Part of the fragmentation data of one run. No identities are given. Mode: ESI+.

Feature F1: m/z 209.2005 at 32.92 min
191.986|6
190.953|89
182.229|35
180.193|3
179.115|1
177.148|3
167.988|2
167.029|50
166.037|17
153.084|4
152.137|7
148.994|100
139.024|43
136.083|1
132.997|2
124.048|3
122.146|2

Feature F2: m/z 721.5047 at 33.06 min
704.422|45
703.610|61
685.243|33
663.672|28
662.109|16
661.471|32
639.958|21
639.095|38
636.949|23
636.250|100
601.007|21
597.396|51
594.410|36
578.487|44
443.282|31
397.323|17
351.250|30
297.195|15

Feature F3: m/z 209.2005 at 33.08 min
191.060|75
190.109|4
182.823|3
182.111|50
166.996|32
166.196|5
163.028|2
153.100|6
152.055|4
149.818|3
148.915|100
139.015|41
137.035|1
136.089|2
115.993|1
110.080|2
108.065|2
82.000|2

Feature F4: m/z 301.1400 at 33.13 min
283.255|60
269.253|10
257.027|32
245.108|100
241.026|26
240.236|59
227.104|11
195.134|9
188.893|19
183.083|32
178.920|20
170.935|22
144.939|15

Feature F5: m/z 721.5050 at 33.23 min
712.284|26
705.619|26
704.592|35
703.648|45
702.542|31
694.534|23
685.369|26
683.708|23
677.555|31
663.396|74
661.446|42
636.297|100
606.192|24
597.340|33
594.504|24
469.232|22
397.242|45
323.203|33

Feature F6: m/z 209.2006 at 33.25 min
192.183|4
191.099|71
182.192|45
168.111|2
166.851|49
153.114|4
149.889|4
148.937|100
147.180|2
139.126|40
124.129|2
122.011|2
110.097|2
100.120|15
98.097|1
83.098|3

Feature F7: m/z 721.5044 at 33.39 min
703.782|57
702.793|91
663.027|78
661.660|34
661.053|47
660.192|34
639.366|50
636.345|93
623.705|32
603.166|41
597.423|55
595.337|53
581.179|28
520.671|31
469.381|47
465.294|33
397.240|100
292.347|30

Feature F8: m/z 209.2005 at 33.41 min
192.218|2
190.999|86
182.230|36
167.998|1
167.040|43
166.023|5
153.092|6
152.115|5
148.941|100
139.904|2
139.044|36
121.089|1
107.930|4

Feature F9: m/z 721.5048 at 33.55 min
706.331|20
704.489|43
703.669|74
702.944|44
677.623|25
663.423|38
662.294|17
661.406|67
645.315|21
636.290|100
632.223|14
605.287|29
603.042|20
597.447|92
595.403|42
594.361|31
493.349|15
397.327|32

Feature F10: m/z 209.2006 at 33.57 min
192.102|2
190.875|72
182.106|56
168.048|4
167.031|48
166.079|1
165.205|1
163.050|1
153.075|6
152.118|4
148.937|100
147.035|2
140.025|4
138.974|47
117.136|1
100.095|11
59.044|5

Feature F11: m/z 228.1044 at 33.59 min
210.968|86
210.093|18
199.177|13
193.197|28
187.872|10
186.982|100
186.231|61
180.121|7
169.036|27
168.014|14
141.124|8
129.953|12
129.165|14
126.158|9
125.028|8
116.046|23
108.976|7
100.052|26

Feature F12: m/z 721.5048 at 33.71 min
704.535|95
703.649|88
702.982|60
685.578|52
680.123|25
663.414|30
661.563|35
654.017|27
639.012|46
636.357|100
602.784|28
597.521|28
595.352|50
531.341|30
486.910|25
405.328|34
397.317|50
352.236|26

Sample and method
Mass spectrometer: LTQ Velos ETD
This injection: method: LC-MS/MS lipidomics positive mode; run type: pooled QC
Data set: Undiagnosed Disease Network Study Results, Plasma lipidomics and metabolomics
